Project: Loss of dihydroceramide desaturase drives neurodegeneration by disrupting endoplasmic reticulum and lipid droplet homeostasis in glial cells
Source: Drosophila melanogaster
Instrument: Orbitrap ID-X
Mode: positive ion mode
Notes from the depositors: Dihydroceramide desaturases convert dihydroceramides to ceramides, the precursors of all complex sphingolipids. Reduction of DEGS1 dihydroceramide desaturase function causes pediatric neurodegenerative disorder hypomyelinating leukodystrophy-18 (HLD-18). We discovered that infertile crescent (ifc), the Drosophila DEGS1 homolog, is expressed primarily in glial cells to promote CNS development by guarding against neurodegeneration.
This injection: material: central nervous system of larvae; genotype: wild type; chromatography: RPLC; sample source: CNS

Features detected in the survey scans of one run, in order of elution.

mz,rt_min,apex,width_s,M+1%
776.598,14.52,5.4e4,7,-
789.611,14.53,9.9e4,7,48
904.590,14.53,6.0e4,6,55
949.656,14.53,5.2e4,6,-
711.476,14.54,2.6e5,11,26
905.512,14.55,2.0e5,7,-
775.596,14.55,1.0e5,9,-
430.653,14.55,4.8e4,7,-
886.436,14.55,1.4e5,10,-
864.455,14.55,1.1e5,10,-
645.476,14.55,9.7e4,7,75
733.458,14.56,7.2e4,10,-
512.504,14.56,6.1e4,9,-
1082.479,14.56,4.5e4,7,-
1289.944,14.58,5.4e4,6,92
608.489,14.58,1.3e5,6,37
727.510,14.58,4.5e4,6,-
636.520,14.60,1.0e5,5,39
504.445,14.60,1.1e5,4,40
576.449,14.61,2.3e5,2,-
546.491,14.62,2.4e5,3,28
560.507,14.62,1.3e5,5,38
418.881,14.62,8.6e4,6,-
908.419,14.62,7.5e4,9,48
952.383,14.62,4.5e4,5,-
440.863,14.62,7.4e4,4,-
732.455,14.63,1.9e5,9,-
242.917,14.63,1.3e5,6,-
930.400,14.63,7.8e4,7,-
769.499,14.63,6.0e4,2,-
452.395,14.63,5.6e4,2,-
412.864,14.63,5.3e4,5,-
657.473,14.63,4.6e4,3,-
1255.840,14.63,4.5e4,5,-
808.570,14.63,4.5e4,6,-
726.507,14.64,1.0e5,9,-
632.557,14.64,8.9e4,3,-
817.433,14.64,6.1e4,8,-
755.608,14.64,5.7e4,4,-
593.442,14.64,4.7e4,2,-
766.523,14.65,2.5e5,4,-
1218.891,14.65,2.4e5,4,75
577.441,14.65,2.2e5,10,-
1226.807,14.65,2.0e5,4,83
225.207,14.65,1.8e5,10,-
647.512,14.65,1.3e5,6,-
622.515,14.65,1.3e5,8,-
528.411,14.65,7.0e4,103,-
767.300,14.65,6.3e4,3,-
804.490,14.65,5.1e4,2,-
773.317,14.65,9.9e4,3,-
591.456,14.65,7.6e4,3,-
615.360,14.66,1.8e5,4,-
532.434,14.66,1.8e5,2,-
638.367,14.66,1.6e5,7,-
535.420,14.66,1.1e5,7,-
745.319,14.66,8.8e4,5,-
751.336,14.67,2.5e5,4,31
621.377,14.67,1.1e5,6,-
767.526,14.67,8.3e4,3,-
611.348,14.67,7.7e4,6,-
572.364,14.67,5.8e4,3,-
1220.897,14.67,5.4e4,2,-
576.492,14.67,3.3e5,4,-
562.450,14.67,1.3e5,7,-
770.604,14.67,1.2e5,5,-
636.531,14.67,1.2e5,3,-
660.515,14.67,8.3e4,3,-
1101.766,14.68,1.7e5,6,47
1087.795,14.68,1.5e5,6,-
729.354,14.68,1.3e5,6,-
1339.912,14.68,1.3e5,1,-
602.482,14.68,1.1e5,4,-
1474.011,14.68,1.0e5,4,-
513.397,14.69,2.1e5,5,-
556.389,14.69,1.4e5,7,-
985.477,14.69,8.6e4,6,-
646.528,14.69,7.9e4,4,-
641.492,14.69,6.4e4,4,-
683.348,14.69,5.2e4,7,-
571.361,14.70,1.2e5,7,-
616.363,14.70,5.7e4,4,-
591.467,14.70,1.3e5,10,-
780.542,14.70,6.9e4,6,-
621.523,14.71,3.1e5,7,-
769.602,14.71,3.0e5,6,-
632.557,14.71,2.0e5,3,-
887.648,14.71,1.4e5,4,-
662.475,14.71,1.3e5,5,-
304.300,14.71,1.2e5,1,-
514.401,14.71,1.2e5,6,-
1110.870,14.71,2.0e5,3,28
1286.953,14.71,1.2e5,6,126
1338.908,14.71,1.0e5,4,-
874.636,14.71,7.7e4,3,-
556.399,14.72,1.1e5,3,-
571.371,14.72,9.9e4,4,-
273.188,14.72,8.3e4,2,-
932.518,14.72,7.1e4,3,-
846.523,14.72,6.3e4,5,-
476.306,14.72,5.5e4,2,-
846.458,14.72,5.1e4,2,-
998.464,14.72,4.7e4,3,-
830.492,14.73,2.3e5,7,82
580.467,14.73,1.9e5,3,-
1105.845,14.73,1.8e5,7,-
984.473,14.73,1.7e5,2,-
824.476,14.73,1.2e5,3,-
645.523,14.73,1.0e5,9,-
888.651,14.73,8.8e4,3,-
346.213,14.73,7.1e4,5,-
840.506,14.73,6.9e4,2,-
648.521,14.73,6.0e4,3,-
773.317,14.73,5.9e4,3,-
755.608,14.73,5.2e4,4,-
704.546,14.73,2.8e5,3,67
591.485,14.73,2.5e5,8,-
618.542,14.73,2.4e5,3,-
606.492,14.73,2.2e5,7,31
962.491,14.73,1.5e5,8,67
838.640,14.73,1.4e5,6,78
572.364,14.73,5.3e4,4,-
1319.934,14.73,5.3e4,3,-
873.633,14.74,1.1e5,6,-
1006.455,14.74,9.3e4,9,-
563.453,14.74,7.2e4,7,-
793.577,14.75,8.8e4,4,-
1155.753,14.75,7.1e4,4,-
576.507,14.76,1.5e5,6,-
756.594,14.76,8.5e4,4,-
632.497,14.76,6.4e4,2,-
591.456,14.76,5.3e4,3,-
756.513,14.76,8.2e4,4,-
698.556,14.77,2.8e5,5,49
769.499,14.77,2.0e5,4,51
679.538,14.77,8.3e4,6,-
397.347,14.77,6.3e4,5,-
1077.801,14.77,4.9e4,3,-
656.401,14.77,4.4e4,3,-
825.479,14.77,4.3e4,3,-
791.481,14.78,4.4e4,4,-
379.336,14.78,3.3e5,4,32
747.517,14.78,3.1e5,5,34
792.573,14.78,1.6e5,6,-
905.512,14.78,1.1e5,5,48
1445.033,14.78,9.8e4,3,88
1313.973,14.78,8.2e4,3,-
698.499,14.78,7.4e4,3,-
879.439,14.78,6.5e4,6,-
727.534,14.78,6.5e4,3,-
377.320,14.78,5.9e4,6,-
1312.969,14.78,5.3e4,3,-
1442.078,14.78,5.0e4,4,-
393.315,14.78,4.9e4,5,-
906.606,14.79,3.1e5,4,56
1099.784,14.79,1.2e5,5,66
610.577,14.79,9.2e4,12,49
760.632,14.79,5.6e4,5,-
761.544,14.79,4.4e4,4,-
566.436,14.80,2.4e5,5,13
566.425,14.80,1.5e5,4,-
704.480,14.80,6.1e4,6,-
1094.829,14.80,9.3e4,3,51
586.362,14.80,7.5e4,5,-
1318.016,14.80,6.2e4,3,-
869.674,14.80,6.1e4,12,-
1122.859,14.80,5.8e4,4,-
648.523,14.81,2.5e5,5,39
746.617,14.81,5.0e4,6,-
620.492,14.82,1.4e5,5,45
395.331,14.82,6.2e4,5,-
591.440,14.83,3.2e5,5,32
605.456,14.83,2.0e5,5,28
703.476,14.83,1.3e5,6,-
460.269,14.83,1.3e5,32,-
857.458,14.83,8.9e4,6,-
567.428,14.83,6.7e4,4,-
606.476,14.83,6.5e4,5,-
1115.779,14.83,6.3e4,3,72
800.543,14.83,6.1e4,4,-
835.476,14.83,5.5e4,5,-
1110.823,14.83,4.9e4,4,66
1254.838,14.83,2.1e5,5,94
1373.011,14.83,1.7e5,3,92
518.493,14.83,1.6e5,5,38
1226.807,14.83,1.5e5,5,76
530.348,14.83,8.9e4,33,-
500.483,14.83,7.9e4,5,-
590.445,14.83,4.9e4,6,-
643.508,14.83,4.4e4,5,-
1470.053,14.83,4.4e4,5,96
585.359,14.84,2.4e5,6,-
913.456,14.84,1.1e5,7,-
800.590,14.84,5.6e4,8,42
928.419,14.84,5.3e4,7,-
760.478,14.84,4.5e4,6,-
573.488,14.86,3.2e5,6,35
815.627,14.86,2.2e5,6,47
890.470,14.86,1.6e5,6,63
1449.986,14.86,1.2e5,5,100
